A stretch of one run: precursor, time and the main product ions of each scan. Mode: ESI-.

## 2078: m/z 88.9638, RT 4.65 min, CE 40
60.9924 (100)

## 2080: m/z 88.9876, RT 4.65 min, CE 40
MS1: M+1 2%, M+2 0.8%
60.9924 (100), 88.9876 (68)

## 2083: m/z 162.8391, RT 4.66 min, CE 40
68.0313 (4), 72.9925 (18), 100.9883 (9), 118.9929 (30), 121.9710 (4), 162.8392 (100)

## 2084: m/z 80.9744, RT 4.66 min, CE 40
73.9253 (100)

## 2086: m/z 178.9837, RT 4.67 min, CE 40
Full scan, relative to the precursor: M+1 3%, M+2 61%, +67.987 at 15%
60.9925 (30), 88.9877 (100), 90.9778 (2), 90.9979 (10), 96.9885 (3), 134.9684 (15), 134.9883 (8)

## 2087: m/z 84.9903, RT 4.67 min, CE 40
57.9928 (100), 70.0247 (15)

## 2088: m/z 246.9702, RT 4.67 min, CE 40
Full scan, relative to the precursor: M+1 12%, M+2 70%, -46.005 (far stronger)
59.4573 (46), 89.4330 (36), 92.5681 (41), 109.3042 (40), 116.9832 (100), 140.6578 (42)

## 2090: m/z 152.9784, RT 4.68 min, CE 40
64.9984 (56), 98.9843 (39), 108.9684 (12), 108.9888 (100), 142.9287 (7), 152.9800 (10)

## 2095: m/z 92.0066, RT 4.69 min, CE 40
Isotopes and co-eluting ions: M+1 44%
60.9926 (36), 62.9968 (100), 65.0140 (57), 72.9928 (39)

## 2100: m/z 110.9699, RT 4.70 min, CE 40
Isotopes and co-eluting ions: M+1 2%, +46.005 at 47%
52.3586 (64), 68.4377 (69), 71.3012 (62), 72.3225 (70), 78.9588 (77), 82.7974 (69), 110.9700 (100)

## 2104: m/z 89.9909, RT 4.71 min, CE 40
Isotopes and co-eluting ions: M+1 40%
60.9924 (100), 61.9958 (4), 89.9911 (4)

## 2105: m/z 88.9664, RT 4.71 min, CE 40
60.9924 (100)

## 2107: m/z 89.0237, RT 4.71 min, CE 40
60.9924 (100)

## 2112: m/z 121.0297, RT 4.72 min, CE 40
54.1311 (4), 55.9871 (4), 121.0296 (100)

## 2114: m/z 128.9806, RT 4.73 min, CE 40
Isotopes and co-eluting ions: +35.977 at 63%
50.6378 (12), 60.9926 (65), 65.7677 (12), 73.4232 (12), 76.2231 (11), 83.3358 (11), 86.4038 (12), 88.9879 (100), 110.9701 (80)

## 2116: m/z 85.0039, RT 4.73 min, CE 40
57.9927 (6), 85.0039 (100)

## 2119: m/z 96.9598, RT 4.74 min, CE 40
78.9585 (100), 96.9599 (38)

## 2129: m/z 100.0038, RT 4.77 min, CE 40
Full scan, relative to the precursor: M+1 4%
72.9925 (100), 100.0037 (13)

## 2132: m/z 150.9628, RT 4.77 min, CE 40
61.0369 (5), 88.9876 (5), 89.0538 (5), 96.9884 (100), 106.9733 (30), 150.9628 (37)

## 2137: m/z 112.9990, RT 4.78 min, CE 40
68.9952 (100)

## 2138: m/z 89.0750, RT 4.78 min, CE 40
60.9924 (100)

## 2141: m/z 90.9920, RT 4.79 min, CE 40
57.9451 (13), 60.9924 (72), 61.9961 (25), 62.9967 (100), 70.9570 (12), 72.9926 (32), 90.9920 (90)

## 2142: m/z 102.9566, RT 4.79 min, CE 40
53.0290 (4), 59.0131 (100), 62.4444 (3), 63.7472 (4), 87.6000 (4), 90.7372 (4)

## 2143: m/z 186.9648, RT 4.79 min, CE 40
60.9925 (21), 62.9627 (3), 79.9568 (3), 88.9877 (100), 92.0867 (3), 142.9279 (3)

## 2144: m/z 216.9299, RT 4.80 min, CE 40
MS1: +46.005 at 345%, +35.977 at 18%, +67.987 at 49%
88.9876 (21), 90.9710 (59), 126.9444 (6), 144.9457 (100)

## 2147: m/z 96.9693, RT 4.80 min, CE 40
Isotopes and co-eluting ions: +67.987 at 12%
78.9585 (100), 96.9691 (15)

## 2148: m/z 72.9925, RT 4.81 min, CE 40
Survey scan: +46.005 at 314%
50.8266 (2), 50.9199 (2), 51.0761 (2), 51.4342 (2), 52.5024 (2), 52.8066 (2), 53.7667 (2), 54.7598 (2), 54.7815 (2), 55.9422 (2), 57.7801 (2), 59.0868 (2), 59.1611 (2), 59.5010 (2), 60.0743 (2), 60.2741 (2), 62.8947 (2), 64.0510 (2), 64.8225 (2), 65.9893 (2), 67.3143 (2), 67.5710 (2), 67.8397 (2), 69.0351 (2), 69.1774 (2), 72.9926 (100)

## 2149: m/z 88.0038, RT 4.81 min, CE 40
53.5791 (5), 60.9926 (100), 61.0374 (4), 70.2660 (4)

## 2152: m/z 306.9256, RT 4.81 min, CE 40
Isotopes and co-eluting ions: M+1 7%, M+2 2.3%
90.9710 (29), 144.9456 (100), 216.9306 (12)

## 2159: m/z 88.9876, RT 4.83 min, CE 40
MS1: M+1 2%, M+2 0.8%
60.9925 (100), 88.9876 (70)

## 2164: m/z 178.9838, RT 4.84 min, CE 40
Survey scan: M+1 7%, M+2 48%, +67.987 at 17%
60.9924 (29), 88.9876 (100), 90.9979 (9), 96.9888 (3), 134.9684 (12), 134.9882 (8), 150.9539 (2)

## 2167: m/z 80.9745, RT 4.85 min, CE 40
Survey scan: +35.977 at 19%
53.8326 (98), 58.3297 (98), 60.0306 (93), 72.8345 (100)

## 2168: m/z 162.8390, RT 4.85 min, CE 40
72.9848 (15), 72.9928 (22), 115.0542 (16), 118.9924 (57), 162.8390 (100)

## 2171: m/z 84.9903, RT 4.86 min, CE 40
57.9927 (100), 60.3419 (23)

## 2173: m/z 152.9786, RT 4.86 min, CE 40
53.9104 (6), 64.9984 (55), 82.9626 (6), 98.9843 (29), 108.9685 (10), 108.9888 (100), 133.1133 (7), 152.9784 (9)

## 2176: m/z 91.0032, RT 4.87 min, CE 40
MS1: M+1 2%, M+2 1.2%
60.9925 (100), 61.9960 (24), 62.9966 (99), 72.9926 (30)

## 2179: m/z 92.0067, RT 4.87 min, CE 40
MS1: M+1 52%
60.9926 (23), 62.9967 (100), 64.0597 (12), 65.0139 (66), 72.9928 (24)

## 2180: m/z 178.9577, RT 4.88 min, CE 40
60.9925 (29), 80.9937 (2), 88.9876 (100), 90.9979 (7), 96.9881 (7), 122.9591 (2), 134.9681 (15), 134.9884 (6)

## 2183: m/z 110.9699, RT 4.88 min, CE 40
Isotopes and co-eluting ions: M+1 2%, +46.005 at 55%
56.4386 (40), 87.8406 (40), 103.1771 (45), 110.9700 (100)

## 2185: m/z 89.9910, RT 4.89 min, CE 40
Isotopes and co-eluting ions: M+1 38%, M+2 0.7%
60.9924 (100), 61.9958 (4), 89.9912 (5)

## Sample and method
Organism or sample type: Canis lupus familiaris
Acquired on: Thermo Q Exactive Orbitrap
Study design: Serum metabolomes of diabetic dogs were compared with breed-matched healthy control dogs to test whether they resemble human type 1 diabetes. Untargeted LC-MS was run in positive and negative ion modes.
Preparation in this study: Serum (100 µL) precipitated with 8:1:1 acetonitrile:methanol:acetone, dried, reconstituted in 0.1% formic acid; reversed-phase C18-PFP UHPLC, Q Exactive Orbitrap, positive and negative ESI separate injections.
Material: serum
Sample: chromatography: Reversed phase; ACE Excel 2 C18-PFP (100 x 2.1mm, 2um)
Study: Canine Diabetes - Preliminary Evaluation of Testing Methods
